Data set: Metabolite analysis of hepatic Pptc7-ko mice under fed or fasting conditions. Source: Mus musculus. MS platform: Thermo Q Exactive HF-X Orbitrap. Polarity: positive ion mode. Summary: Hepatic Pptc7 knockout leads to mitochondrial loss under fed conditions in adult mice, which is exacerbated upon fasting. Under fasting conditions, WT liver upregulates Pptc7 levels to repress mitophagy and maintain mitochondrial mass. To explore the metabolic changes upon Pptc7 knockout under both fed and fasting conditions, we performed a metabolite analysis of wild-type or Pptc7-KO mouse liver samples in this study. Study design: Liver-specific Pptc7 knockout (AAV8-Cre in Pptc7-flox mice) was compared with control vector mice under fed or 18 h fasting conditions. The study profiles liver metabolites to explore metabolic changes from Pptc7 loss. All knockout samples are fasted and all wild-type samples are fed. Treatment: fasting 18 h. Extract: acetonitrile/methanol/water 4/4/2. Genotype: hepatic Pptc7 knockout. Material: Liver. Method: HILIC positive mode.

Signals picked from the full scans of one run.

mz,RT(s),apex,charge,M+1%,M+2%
858.5243,59,2.4e5,1,60,-
310.2099,60,7.6e5,-,-,-
261.1995,60,4.9e5,-,-,-
523.3354,61,1.7e6,1,33,-
388.2538,61,9.8e5,-,-,-
501.3531,61,5.3e5,-,-,-
217.1547,61,3.5e5,-,-,-
163.1480,61,2.7e5,-,-,-
230.1749,61,6.7e5,-,-,-
198.1849,63,1.2e6,-,-,-
212.1643,63,1.0e6,1,13,-
203.1388,63,6.8e5,-,-,-
928.6184,63,6.5e5,1,47,-
252.1569,63,6.2e5,-,-,-
208.1695,63,4.9e5,-,-,-
181.1586,63,2.6e5,-,-,-
139.0502,63,2.5e5,-,-,-
177.0657,64,2.0e6,1,10,-
116.0708,64,8.1e5,-,-,-
414.1740,64,6.7e5,1,29,-
180.1744,64,6.0e5,-,-,-
712.3004,64,4.6e5,1,46,-
268.1516,64,4.5e5,-,-,-
126.0220,64,2.6e5,-,-,-
154.0498,64,1.2e6,-,-,-
960.5424,64,8.3e5,-,-,-
136.0393,64,6.7e5,-,-,-
245.0589,64,4.5e5,-,-,-
113.0712,65,4.5e5,-,-,-
175.0478,65,2.7e5,-,-,-
432.2800,66,5.2e5,-,-,-
961.5455,66,5.0e5,1,37,-
205.9436,66,2.6e5,-,-,-
537.3140,66,2.5e5,-,-,-
815.5071,66,2.5e5,-,-,-
771.5131,67,2.5e5,1,46,-
168.0654,67,1.3e6,1,9,-
577.5189,67,5.7e5,1,54,-
100.0761,67,5.4e5,-,-,-
150.0549,67,5.3e5,-,-,-
247.1150,67,3.4e5,-,-,-
222.0547,67,2.5e5,-,-,-
329.3158,67,2.4e5,-,-,-
476.3063,69,3.9e5,-,-,-
268.9983,69,2.9e5,-,-,-
407.3014,69,2.4e5,-,-,-
912.5393,69,2.4e6,-,-,-
664.2975,69,1.2e6,1,37,10
721.5064,69,1.1e6,-,-,-
914.5454,69,4.2e5,1,24,-
183.1127,69,2.4e5,-,-,-
251.0902,70,5.8e5,-,-,-
223.1052,70,3.8e5,-,-,-
296.0988,71,2.4e6,1,13,-
913.5424,71,1.5e6,-,-,-
392.2120,71,3.0e5,-,-,-
252.1087,71,2.9e5,-,-,-
181.1069,73,4.4e5,-,-,-
189.1233,74,4.2e5,-,-,-
288.1491,74,4.6e5,1,25,-
167.0816,74,2.9e5,-,-,-
312.2014,75,2.6e5,-,-,-
147.0764,76,4.6e5,-,-,-
446.2533,76,4.1e5,1,29,-
361.2733,76,2.8e5,-,-,-
722.5088,77,6.1e5,-,-,-
421.3169,77,5.1e5,-,-,-
520.3328,77,3.1e5,-,-,-
384.7717,79,4.9e5,-,-,-
256.8501,79,3.5e5,3,42,-
154.0862,80,4.4e5,-,-,-
385.2733,81,2.6e5,-,-,-
69.0454,81,1.1e6,-,-,-
496.2725,81,8.0e5,-,-,-
474.3576,82,2.6e5,-,-,-
98.0717,83,6.3e5,-,-,-
497.2760,83,2.5e5,-,-,-
257.9804,84,3.8e5,-,-,-
134.0600,85,2.5e5,-,-,-
115.0504,87,2.4e5,-,-,-
482.2934,89,6.8e5,-,-,-
172.0401,89,5.5e5,-,-,-
286.2738,89,2.5e5,-,-,-
130.1591,90,1.1e6,1,10,-
136.0482,90,3.2e5,-,-,-
464.2827,91,1.6e6,1,28,-
298.1621,91,5.6e5,-,-,-
523.2891,91,3.7e5,-,-,-
356.3519,92,6.6e5,1,24,-
187.1440,92,3.2e5,-,-,-
358.3677,93,5.0e5,1,20,-
666.4631,93,3.3e5,-,-,-
750.5216,93,3.1e5,-,-,-
517.3303,93,2.4e5,-,-,-
86.0606,93,5.3e5,-,-,-
167.0926,94,1.1e6,-,-,-
150.0582,94,6.4e5,-,-,-
104.0710,94,4.6e5,-,-,-
224.8921,94,4.0e5,-,-,-
250.1840,94,3.2e5,-,-,-
